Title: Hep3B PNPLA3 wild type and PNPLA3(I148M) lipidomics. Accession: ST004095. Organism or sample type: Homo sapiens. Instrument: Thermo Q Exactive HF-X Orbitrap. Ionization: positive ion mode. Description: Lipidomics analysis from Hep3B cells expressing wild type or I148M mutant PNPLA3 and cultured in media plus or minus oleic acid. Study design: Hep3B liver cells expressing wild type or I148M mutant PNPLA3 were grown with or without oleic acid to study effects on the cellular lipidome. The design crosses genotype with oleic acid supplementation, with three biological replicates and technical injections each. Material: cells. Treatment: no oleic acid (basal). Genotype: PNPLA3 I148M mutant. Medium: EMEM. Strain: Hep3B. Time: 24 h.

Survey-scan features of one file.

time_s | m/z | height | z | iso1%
931 | 634.613 | 1.0e6 | 1 | 41
932 | 892.652 | 1.8e6 | 1 | 50
933 | 578.587 | 4.4e6 | 1 | 47
933 | 600.570 | 8.7e5 | 1 | 45
933 | 622.627 | 7.1e5 | - | -
934 | 605.512 | 7.7e5 | 1 | 51
935 | 576.571 | 7.5e6 | 1 | 45
935 | 616.564 | 6.4e6 | 1 | 39
935 | 643.527 | 3.9e6 | 1 | 44
935 | 638.572 | 2.9e6 | 1 | 44
935 | 933.270 | 2.5e6 | 1 | 75
935 | 638.619 | 1.5e6 | 1 | 45
935 | 659.501 | 1.2e6 | 1 | 41
935 | 1028.917 | 9.7e5 | 1 | 49
935 | 632.537 | 7.1e5 | 1 | 38
935 | 341.305 | 6.0e5 | - | -
936 | 707.606 | 2.1e6 | - | -
936 | 647.459 | 1.4e6 | 1 | 45
937 | 1005.857 | 1.2e6 | - | -
938 | 822.636 | 2.0e6 | - | -
940 | 972.734 | 2.5e6 | 1 | 71
940 | 713.665 | 1.8e6 | 1 | 38
940 | 874.631 | 1.5e6 | 1 | 65
940 | 1054.707 | 1.2e6 | 1 | 61
941 | 669.629 | 5.6e6 | 1 | 47
941 | 686.656 | 4.5e6 | 1 | 52
941 | 1314.202 | 3.7e6 | 1 | 94
941 | 684.569 | 3.1e6 | 1 | 43
941 | 771.638 | 9.2e5 | - | -
941 | 730.689 | 7.6e5 | 1 | 47
941 | 652.622 | 7.6e5 | - | -
941 | 729.690 | 7.4e5 | - | -
941 | 1292.222 | 6.1e5 | 1 | 94
942 | 792.671 | 6.4e6 | 1 | 56
942 | 848.653 | 5.5e6 | 1 | 57
942 | 649.660 | 1.8e6 | 1 | 48
942 | 610.591 | 1.3e6 | 1 | 47
942 | 1262.169 | 1.1e6 | 1 | 88
943 | 608.598 | 8.6e5 | 1 | 55
943 | 1481.272 | 6.6e5 | 1 | 105
944 | 594.582 | 6.6e6 | 1 | 42
944 | 576.571 | 6.4e6 | 1 | 46
944 | 616.564 | 4.7e6 | 1 | 53
944 | 749.624 | 2.4e6 | 1 | 28
944 | 821.650 | 1.4e6 | - | -
944 | 823.640 | 1.2e6 | - | -
944 | 798.599 | 7.1e5 | - | -
944 | 214.442 | 7.0e5 | - | -
944 | 426.319 | 6.6e5 | - | -
944 | 639.622 | 6.2e5 | - | -
945 | 806.943 | 1.4e6 | - | -
945 | 820.504 | 1.4e6 | - | -
945 | 556.442 | 1.3e6 | - | -
945 | 897.635 | 8.2e5 | 1 | 62
945 | 821.527 | 7.9e5 | - | -
945 | 795.674 | 6.7e5 | 1 | 74
945 | 775.641 | 1.1e6 | - | -
945 | 807.935 | 7.2e5 | - | -
945 | 857.721 | 6.9e5 | 1 | 68
946 | 916.678 | 1.0e6 | 1 | 55
946 | 971.640 | 7.1e5 | 1 | 76
946 | 1626.360 | 6.3e5 | 1 | 125
947 | 748.621 | 5.2e6 | - | -
947 | 820.513 | 1.2e6 | - | -
947 | 836.169 | 8.6e5 | - | -
947 | 819.693 | 7.7e5 | 1 | 69
947 | 446.832 | 6.6e5 | 2 | 36
947 | 1242.506 | 6.0e5 | - | -
948 | 903.653 | 9.9e5 | 1 | 64
948 | 203.417 | 6.4e5 | - | -
949 | 939.847 | 1.3e6 | 1 | 71
949 | 633.580 | 8.9e5 | - | -
949 | 796.584 | 8.0e5 | 1 | 57
950 | 774.638 | 2.2e6 | - | -
950 | 631.527 | 1.6e6 | 1 | 41
950 | 826.677 | 1.2e6 | 1 | 57
951 | 800.616 | 4.4e6 | 1 | 47
951 | 626.572 | 1.0e6 | 1 | 46
952 | 1122.787 | 5.6e6 | 1 | 60
952 | 848.616 | 4.7e6 | 1 | 55
952 | 1355.878 | 1.8e6 | 1 | 67
952 | 652.588 | 1.2e6 | 1 | 45
952 | 690.650 | 8.7e5 | 1 | 38
953 | 664.635 | 4.6e6 | 1 | 34
953 | 748.584 | 2.5e6 | 1 | 41
953 | 658.553 | 2.1e6 | 1 | 36
953 | 657.543 | 1.1e6 | - | -
953 | 1139.814 | 1.1e6 | 1 | 73
953 | 1144.769 | 7.8e5 | 1 | 72
953 | 1277.134 | 6.2e5 | 1 | 79
953 | 262.253 | 5.9e5 | - | -
953 | 626.607 | 5.6e5 | - | -
954 | 664.587 | 2.9e6 | - | -
954 | 669.543 | 2.3e6 | 1 | 58
954 | 605.512 | 1.4e6 | 1 | 46
954 | 1262.170 | 1.4e6 | 1 | 92
954 | 1225.102 | 1.3e6 | 1 | 98
954 | 685.517 | 9.6e5 | 1 | 42
954 | 584.576 | 9.2e5 | 1 | 40
954 | 1251.118 | 8.8e5 | 1 | 76
954 | 600.556 | 7.9e5 | 1 | 52
954 | 1289.128 | 6.7e5 | 1 | 87
954 | 647.561 | 6.3e5 | - | -
954 | 1154.814 | 5.7e5 | 1 | 65
954 | 690.603 | 1.3e6 | 1 | 64
954 | 695.559 | 9.1e5 | 1 | 48
954 | 341.305 | 6.2e5 | - | -
954 | 313.274 | 5.7e5 | - | -
955 | 1178.813 | 7.8e5 | 1 | 82
957 | 824.653 | 5.1e6 | 1 | 52
957 | 716.619 | 9.8e5 | - | -
960 | 843.666 | 6.1e6 | 1 | 26
960 | 814.621 | 7.1e5 | - | -
960 | 872.616 | 5.9e5 | - | -
961 | 876.646 | 6.7e5 | - | -
962 | 839.633 | 1.2e6 | - | -
962 | 864.647 | 9.3e5 | - | -
962 | 813.614 | 8.4e5 | - | -
962 | 877.642 | 7.3e5 | 1 | 79
963 | 839.700 | 2.6e6 | - | -
963 | 806.605 | 8.8e5 | 1 | 56
963 | 819.654 | 8.6e5 | 1 | 33
964 | 672.525 | 9.0e5 | - | -
964 | 781.248 | 6.9e5 | - | -
964 | 794.169 | 6.8e5 | - | -
967 | 850.669 | 3.4e6 | 1 | 54
967 | 838.629 | 2.1e6 | - | -
967 | 840.702 | 1.5e6 | 1 | 31
968 | 1339.882 | 7.5e6 | 1 | 86
968 | 593.598 | 5.2e6 | 1 | 42
968 | 1356.909 | 4.2e6 | 1 | 70
968 | 1361.864 | 2.6e6 | 1 | 81
968 | 678.650 | 2.6e6 | 1 | 38
968 | 615.580 | 1.4e6 | - | -
968 | 672.568 | 8.0e5 | - | -
968 | 673.573 | 6.0e5 | - | -
969 | 892.679 | 3.4e6 | 1 | 61
969 | 960.735 | 1.0e6 | 1 | 63
970 | 794.605 | 8.3e5 | 1 | 57
971 | 1152.798 | 6.9e6 | 1 | 63
971 | 832.663 | 5.3e6 | 1 | 58
971 | 792.672 | 2.6e6 | 1 | 77
971 | 630.618 | 1.3e6 | 1 | 46
971 | 1174.779 | 9.7e5 | 1 | 67
971 | 648.628 | 9.4e5 | - | -
972 | 846.596 | 1.2e6 | 1 | 81
972 | 794.642 | 7.4e5 | - | -
972 | 850.630 | 1.9e6 | - | -
972 | 690.603 | 8.8e5 | - | -
973 | 1162.818 | 1.0e6 | 1 | 74
973 | 695.558 | 1.0e6 | 1 | 41
973 | 691.608 | 6.3e5 | - | -
973 | 800.656 | 5.9e5 | - | -
975 | 669.543 | 1.1e6 | 1 | 50
975 | 664.587 | 8.8e5 | - | -
976 | 811.658 | 7.4e5 | - | -
977 | 771.610 | 5.6e5 | - | -
980 | 590.587 | 3.8e6 | 1 | 38
980 | 630.579 | 3.8e6 | 1 | 47
980 | 608.597 | 3.6e6 | 1 | 52
980 | 684.612 | 1.4e6 | - | -
980 | 682.611 | 1.1e6 | - | -
980 | 660.629 | 1.1e6 | 1 | 44
980 | 1007.288 | 9.2e5 | 1 | 83
980 | 642.619 | 9.1e5 | 1 | 44
980 | 652.635 | 8.8e5 | 1 | 60
980 | 766.655 | 8.6e5 | 1 | 73
980 | 824.697 | 6.6e5 | 1 | 40
980 | 986.885 | 6.6e5 | - | -
980 | 810.685 | 6.0e5 | - | -
980 | 980.278 | 6.8e6 | 1 | 96
980 | 868.678 | 1.7e6 | 1 | 58
981 | 800.616 | 1.9e6 | 1 | 52
981 | 740.639 | 7.2e5 | 1 | 48
983 | 572.576 | 8.4e5 | 1 | 43
984 | 990.744 | 2.0e6 | 1 | 51
984 | 721.576 | 6.4e5 | 1 | 65
985 | 716.619 | 9.0e5 | - | -
986 | 939.848 | 3.8e6 | 1 | 64
986 | 866.662 | 1.5e6 | - | -
986 | 852.641 | 8.8e5 | 1 | 58
986 | 956.875 | 7.0e5 | 1 | 71
987 | 846.622 | 1.3e6 | 1 | 62
987 | 814.640 | 9.1e5 | 1 | 43
987 | 919.880 | 7.4e5 | 1 | 55
987 | 1177.830 | 7.3e5 | 1 | 78
988 | 1153.829 | 7.3e6 | 1 | 66
988 | 1158.785 | 4.8e6 | 1 | 63
988 | 367.320 | 3.1e6 | 1 | 27
988 | 1268.095 | 2.8e6 | 1 | 90
988 | 632.634 | 2.4e6 | 1 | 43
988 | 1294.111 | 2.2e6 | 1 | 95
988 | 671.558 | 7.3e6 | 1 | 45
988 | 687.533 | 2.5e6 | - | -
988 | 1118.791 | 2.0e6 | 1 | 87
988 | 832.621 | 1.6e6 | 1 | 71
988 | 867.666 | 7.7e5 | - | -
988 | 650.641 | 6.1e5 | 1 | 55
989 | 631.565 | 1.9e6 | 1 | 50
990 | 648.628 | 1.9e6 | 1 | 47
